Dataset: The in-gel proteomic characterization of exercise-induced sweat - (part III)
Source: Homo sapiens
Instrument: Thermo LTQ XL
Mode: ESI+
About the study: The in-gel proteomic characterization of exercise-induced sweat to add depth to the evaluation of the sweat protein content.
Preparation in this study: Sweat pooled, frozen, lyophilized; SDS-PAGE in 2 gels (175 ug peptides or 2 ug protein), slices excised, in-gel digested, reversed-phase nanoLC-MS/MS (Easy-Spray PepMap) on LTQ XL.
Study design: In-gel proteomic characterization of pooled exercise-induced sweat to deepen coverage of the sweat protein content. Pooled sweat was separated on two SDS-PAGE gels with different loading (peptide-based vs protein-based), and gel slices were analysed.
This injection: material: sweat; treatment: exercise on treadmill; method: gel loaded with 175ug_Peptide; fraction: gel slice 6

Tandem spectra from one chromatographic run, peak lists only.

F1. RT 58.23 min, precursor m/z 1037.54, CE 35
# dominant (> 50 %)
1020.55 1019.43 891.44
# major (15–50 %)
810.51 1018.62 699.42 909.44 571.47 728.44 614.39 1002.50 716.28 873.81 711.65 856.74 664.39 809.36 874.51 950.32 710.95
# minor (4–15 %)
424.32 467.24 681.61 666.51 827.40 553.44 647.12 569.17 744.45 642.41 536.15 501.04 618.87 339.36 857.66 554.41

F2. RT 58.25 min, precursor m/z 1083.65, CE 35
# dominant (> 50 %)
1066.61 1065.62
# minor (4–15 %)
387.26
# trace (≤ 4 %)
1047.63 679.29 909.07 778.31

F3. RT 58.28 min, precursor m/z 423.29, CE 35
# dominant (> 50 %)
240.28
# minor (4–15 %)
387.30
# trace (≤ 4 %)
369.20 388.28

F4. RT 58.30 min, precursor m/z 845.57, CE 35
# dominant (> 50 %)
423.24
# major (15–50 %)
240.21
# minor (4–15 %)
827.54 826.78 697.63
# trace (≤ 4 %)
662.26 387.32 388.46 809.47 389.38

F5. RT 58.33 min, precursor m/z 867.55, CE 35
# dominant (> 50 %)
445.28
# major (15–50 %)
849.32
# minor (4–15 %)
848.39 831.24 850.65
# trace (≤ 4 %)
307.33 813.24 823.40 720.60 805.48 681.95 762.22 818.42

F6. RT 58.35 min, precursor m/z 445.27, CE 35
# dominant (> 50 %)
206.03 307.34
# major (15–50 %)
427.17 240.23
# minor (4–15 %)
426.40 428.01 285.58 409.23 401.20 417.26 425.00 284.89
# trace (≤ 4 %)
339.35 399.02 400.09 403.32 340.34 418.24 354.78 373.16 428.91 355.41 384.34 413.19 410.20 385.17 371.16

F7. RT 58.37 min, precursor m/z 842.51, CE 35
# dominant (> 50 %)
387.30
# major (15–50 %)
824.52 825.51 456.20 555.28
# minor (4–15 %)
357.20 438.18 569.27 485.35 823.38 510.34 584.48 502.47 700.62 807.68 410.24 601.34 524.21 537.34 339.11 370.33 484.27 411.11 668.20 623.25 800.74 798.38
# trace (≤ 4 %)
313.18 286.20 441.30 796.30 771.57 451.58 683.47 384.99 470.57

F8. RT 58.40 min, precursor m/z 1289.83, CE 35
# dominant (> 50 %)
1271.76 1258.43 1253.45 1270.76 1227.69
# major (15–50 %)
1225.10 1236.18 1272.43 1198.96 1244.16 1234.21 1266.20 1263.15 1261.19 1101.76 1204.23 913.55 761.23 1120.64 501.22 1229.82 674.30 999.04 1103.30 1092.82 1046.80 1189.13 856.27 1218.55 639.97 624.56 1246.25 517.56 1060.04 1147.06 1182.69

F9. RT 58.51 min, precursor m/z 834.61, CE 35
# dominant (> 50 %)
816.26
# major (15–50 %)
798.34 664.43 662.46 648.46 817.30 663.46 665.50 815.31 577.34
# minor (4–15 %)
791.44 806.81 752.47 790.03 649.50 633.41 754.69 634.41 825.00 775.22 746.18 646.52 582.57 678.29 478.17 638.43 528.44 794.33 814.22 562.43 647.48 595.45 673.94 759.38 636.52 792.16

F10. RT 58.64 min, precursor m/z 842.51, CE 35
# dominant (> 50 %)
387.40 824.60 825.64 456.20
# major (15–50 %)
823.87 438.14 510.15 555.37
# minor (4–15 %)
584.38 356.96 313.85 502.60 796.29 426.92 667.70 485.06 523.52 805.40 760.26 720.40 798.46 469.60 800.55 439.11 352.22 551.24 823.00 514.20 311.08 700.48 668.57 339.06 537.41 382.33 806.48 454.11

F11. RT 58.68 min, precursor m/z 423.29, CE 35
# dominant (> 50 %)
240.22
# major (15–50 %)
405.20
# minor (4–15 %)
387.35 377.37 395.15 376.66 378.26 404.24 403.03
# trace (≤ 4 %)
367.08 388.32 396.29 241.09 375.12 406.43

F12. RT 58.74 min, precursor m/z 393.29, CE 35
# dominant (> 50 %)
376.21

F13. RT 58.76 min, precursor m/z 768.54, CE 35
# dominant (> 50 %)
750.49 751.15 710.59
# major (15–50 %)
694.07 226.30 748.40 724.43 732.12 722.16 730.90 709.41 749.40 354.02 334.10 733.24 706.24 671.77 594.30 530.62 364.83 650.31 564.48 576.47 502.55
# minor (4–15 %)
547.28 612.15 725.62 621.05 711.35 723.24 517.56 403.43 679.03 366.11 692.69 660.55

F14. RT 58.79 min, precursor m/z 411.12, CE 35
# dominant (> 50 %)
316.99
# major (15–50 %)
392.24 393.26 383.22 391.04
# minor (4–15 %)
382.16 121.07 318.02 353.18 364.40 337.42 319.25 203.31 347.40 365.23 279.15 298.39 366.16 335.19 374.44 312.15 186.91 179.09 354.37 159.00
# trace (≤ 4 %)
284.35 231.12 261.13 227.26 355.27 309.08 295.28 306.38 301.13 257.09 276.15

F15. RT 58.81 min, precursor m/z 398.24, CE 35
# dominant (> 50 %)
379.28 380.33
# major (15–50 %)
213.10 355.27 369.40 383.22 361.78 227.20 323.34 287.39 382.37 245.21 370.18
# minor (4–15 %)
363.01 315.30 305.37 286.14 353.42 352.29 351.45 319.17 171.03 341.33 285.18 199.16 277.00 178.81 210.29 357.72 327.21 331.27 335.02 289.58 339.01 381.29 214.29

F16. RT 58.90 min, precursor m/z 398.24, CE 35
# dominant (> 50 %)
379.26 380.29
# major (15–50 %)
383.12 382.26 370.41 381.31 316.13 323.18 227.18 351.66 308.17
# minor (4–15 %)
376.86 327.47 248.98 237.26 171.58 339.25 303.98 212.96 172.97 315.12 281.90 228.57 363.99 177.03 187.33 230.50 305.02 300.28 333.20 163.33 303.26 281.12 260.23 309.93 219.96

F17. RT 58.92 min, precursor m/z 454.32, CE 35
# dominant (> 50 %)
401.13
# major (15–50 %)
355.35 373.05
# minor (4–15 %)
418.79 268.31 269.36 436.31 435.10
# trace (≤ 4 %)
270.31 419.40 437.46 390.66 361.68 402.63

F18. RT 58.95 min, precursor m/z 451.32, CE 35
# dominant (> 50 %)
268.36
# minor (4–15 %)
267.70
# trace (≤ 4 %)
433.14

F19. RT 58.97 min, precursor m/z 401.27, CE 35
# dominant (> 50 %)
355.46
# major (15–50 %)
382.60 385.14 384.54 373.19 386.06
# minor (4–15 %)
354.75 341.36 339.32 311.10 345.36 364.65 170.98 383.44 177.09 401.31 288.38 279.22 319.49 342.44 316.19 199.97 182.85
# trace (≤ 4 %)
262.27 149.24 315.16 195.32 273.98 191.05 307.02 340.36 147.01 343.22 152.84 344.00 325.38

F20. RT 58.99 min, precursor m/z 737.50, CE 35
# dominant (> 50 %)
679.60 505.34
# major (15–50 %)
680.64 621.43 603.45 563.47 545.20 447.52 389.46 737.64 487.38 661.94 445.60 719.25 622.61 331.38 503.51 506.26 604.44 429.35 329.28
# minor (4–15 %)
448.51 564.51 720.35 691.51 271.25 313.71 561.39 697.02 390.40 273.10 619.68 370.61 681.60 403.10 675.83

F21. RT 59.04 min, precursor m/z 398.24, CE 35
# dominant (> 50 %)
379.21 380.40 382.66
# major (15–50 %)
286.57 352.70 354.30 321.98 308.21 371.37 315.55 177.29 398.42
# minor (4–15 %)
355.07 327.25 199.18 136.93 212.92 285.31 351.50 299.34 383.56 381.45 284.13 226.82 368.17 323.61 310.18 369.41 314.61 173.34

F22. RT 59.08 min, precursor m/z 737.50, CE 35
# dominant (> 50 %)
679.53
# major (15–50 %)
719.54 505.53 603.41 680.64 661.55 718.66 487.56 621.70 737.63 563.60 720.75 389.40 488.60 616.76
# minor (4–15 %)
561.14 477.38 270.96 622.67 447.53 710.44 411.55 372.31 694.65 448.77 407.43 506.56 604.39 619.28 518.88 626.65 662.82 693.05 429.40 472.69 293.35

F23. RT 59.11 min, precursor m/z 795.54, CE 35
# dominant (> 50 %)
737.55 621.48
# major (15–50 %)
563.63 679.63 795.76 389.30 545.32 719.55 738.76 505.48 661.52 447.34 622.55
# minor (4–15 %)
561.44 680.53 604.57 445.34 546.47 603.64 619.52 487.50 504.34 564.58 271.21 331.55 720.60 562.67 677.45 390.21 429.84 506.56 778.63
# trace (≤ 4 %)
524.51 662.57 448.42 329.29

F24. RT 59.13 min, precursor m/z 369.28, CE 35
# dominant (> 50 %)
337.48 351.27 267.21 350.31
# major (15–50 %)
237.01 263.30 342.05 281.19 309.43 327.88 338.23 349.11 352.56 259.23 248.18 332.14 238.25 150.97 308.26 216.96 215.16 296.43
# minor (4–15 %)
235.03 351.92 232.90 161.19 325.41 175.26 333.42 255.01 212.88 201.24 185.28

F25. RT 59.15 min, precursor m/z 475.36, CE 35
# dominant (> 50 %)
376.31
# trace (≤ 4 %)
206.21 457.39

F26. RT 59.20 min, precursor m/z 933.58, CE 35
# dominant (> 50 %)
683.48
# major (15–50 %)
595.39 655.42 507.41 684.49 861.48 699.53 862.63 611.50 523.36 596.40 551.53 567.45
# minor (4–15 %)
821.46 419.34 508.20 727.52 463.40 656.42 375.34 464.42 773.52 728.64 639.55 479.46 524.47 331.24 359.20 391.34 700.52 347.24 315.28 612.44 568.83
# trace (≤ 4 %)
287.22 288.30

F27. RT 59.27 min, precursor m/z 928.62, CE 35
# dominant (> 50 %)
869.91 911.60 909.73 910.55
# major (15–50 %)
579.82 886.53 667.43 779.48 600.43 590.41 483.20 796.07 840.19 492.70 464.13

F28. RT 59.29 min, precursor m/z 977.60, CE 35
# dominant (> 50 %)
868.26 933.09 629.40
# major (15–50 %)
906.72 509.43 699.52 551.14 748.39 713.62 838.87

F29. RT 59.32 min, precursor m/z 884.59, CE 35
# dominant (> 50 %)
866.52
# major (15–50 %)
309.20 625.76 867.47 725.36 740.61
# minor (4–15 %)
699.45

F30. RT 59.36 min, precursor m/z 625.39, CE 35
# dominant (> 50 %)
375.26 513.35
# major (15–50 %)
553.28 391.21 287.07 271.12 419.24 215.22 554.29 243.32 315.05
# minor (4–15 %)
420.31 347.21 331.24 303.32 227.11 514.39 288.39 606.96 259.18 302.45 199.06 376.02 359.24 304.03 273.07 393.26 301.29 449.50
# trace (≤ 4 %)
274.16 348.22 257.10 406.23 229.20 363.31 272.27

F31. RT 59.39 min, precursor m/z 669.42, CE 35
# dominant (> 50 %)
419.34 557.35 597.40
# major (15–50 %)
331.16 287.13 435.16 463.31 243.04 271.29 391.29
# minor (4–15 %)
315.28 375.38 420.36 347.17 199.26 558.36 359.38 257.12 303.17 436.20 598.29 376.38 259.15 273.04 301.32 332.15 200.02
# trace (≤ 4 %)
361.34 392.25 403.27 288.17 625.49 215.26 362.49 464.58 493.08

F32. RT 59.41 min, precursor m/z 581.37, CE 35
# dominant (> 50 %)
469.32 331.31
# major (15–50 %)
509.28 271.24 287.10 375.23 243.27 347.17 470.46
# minor (4–15 %)
259.47 510.22 315.17 171.04 215.14 198.98 435.97 197.03 242.64 562.58 226.94 303.14 524.70 421.49 228.29 304.39
# trace (≤ 4 %)
184.00 317.26 376.48 258.31 419.41 273.22 257.32 538.42 261.17 411.21 406.37

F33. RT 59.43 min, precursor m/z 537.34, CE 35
# dominant (> 50 %)
425.23
# major (15–50 %)
465.39 287.23 199.08 303.14 271.07 331.20 519.46
# minor (4–15 %)
426.35 214.02 215.04 305.06 171.17 258.98 291.49 183.94 379.52 156.79 288.15
# trace (≤ 4 %)
418.09 377.47 273.10 243.01 258.06 170.28 183.26 407.04 361.31

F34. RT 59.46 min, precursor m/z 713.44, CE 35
# dominant (> 50 %)
463.32 375.19 601.31
# major (15–50 %)
479.36 641.37 243.20 391.35 435.22 419.45 602.37 642.37 271.28 507.36
# minor (4–15 %)
287.04 331.17 464.58 303.32 347.22 315.19 257.13 359.26 447.53 229.13 436.28 508.21 420.32 459.77 259.10 693.95 448.86 376.13 624.58 655.72 272.21
# trace (≤ 4 %)
361.28 465.41

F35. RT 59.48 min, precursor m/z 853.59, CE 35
# dominant (> 50 %)
505.35 796.61 795.78 621.42 679.62 737.60
# major (15–50 %)
661.85 622.60 447.56 853.85 738.76 835.36 597.38 794.79 445.46 329.39 719.61 777.83 793.84
# minor (4–15 %)
503.39 680.42 718.40 255.30 605.57 563.33 734.72 735.59 543.06 678.37 387.33 389.35 371.37 633.93 837.62 542.29 695.21

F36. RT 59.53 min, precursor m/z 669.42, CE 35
# dominant (> 50 %)
419.32 557.43 597.46
# major (15–50 %)
331.22 435.24 271.10 375.28 287.18 463.40 391.31
# minor (4–15 %)
315.16 347.23 242.99 558.41 199.20 596.79 420.21 650.75 257.25 651.65 598.38 608.94 405.47 392.22 348.41 377.26 320.49 259.06 402.96 359.26 498.30 328.06 273.25 316.87 345.41
# trace (≤ 4 %)
436.32

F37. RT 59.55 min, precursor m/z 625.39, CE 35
# dominant (> 50 %)
513.45 375.23 553.37 391.39
# major (15–50 %)
287.18 271.18 347.21 199.15 514.47
# minor (4–15 %)
302.91 419.29 227.19 259.05 301.25 554.38 243.28 376.29 215.23 213.23 315.13 392.43 607.48 359.28 257.28 316.22 373.55 330.99 606.46
# trace (≤ 4 %)
567.41 245.17 317.32 214.18 230.22 568.67 273.13 465.20

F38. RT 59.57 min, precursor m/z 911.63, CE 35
# dominant (> 50 %)
911.67 853.63 737.73
# major (15–50 %)
621.63 505.60 679.61 738.77 854.62 778.90 447.51 795.84 563.39 719.56 680.64 561.52 390.26 836.87 793.52 662.59 389.22
# minor (4–15 %)
329.32 545.68 544.81 795.09 445.77 720.63 835.92 837.60 473.37 642.32 777.64 857.93 506.48 791.90 623.76 463.51

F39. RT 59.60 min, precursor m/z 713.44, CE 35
# dominant (> 50 %)
463.37
# major (15–50 %)
641.32 375.18 601.50 479.33 287.10 435.23 507.40 464.45 315.08
# minor (4–15 %)
243.23 391.31 694.78 642.45 419.00 273.13 271.26 303.33 301.46 602.65 331.17 287.95 390.48 300.81 655.44 345.17 332.06
# trace (≤ 4 %)
229.06 480.24 540.53 405.38 321.28 465.22 260.31 583.77 348.60

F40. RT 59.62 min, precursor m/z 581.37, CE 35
# dominant (> 50 %)
469.38 331.11 509.41
# major (15–50 %)
243.11 287.04 315.17 271.21 347.15 258.95
# minor (4–15 %)
470.19 227.30 374.83 468.34 171.17 257.48 303.11 319.12 197.12 493.84 449.24 327.20 329.29 523.28 376.27 243.94 184.90 563.87 216.02 554.62 421.91 454.19 288.30 494.62 394.95
# trace (≤ 4 %)
425.66 479.48
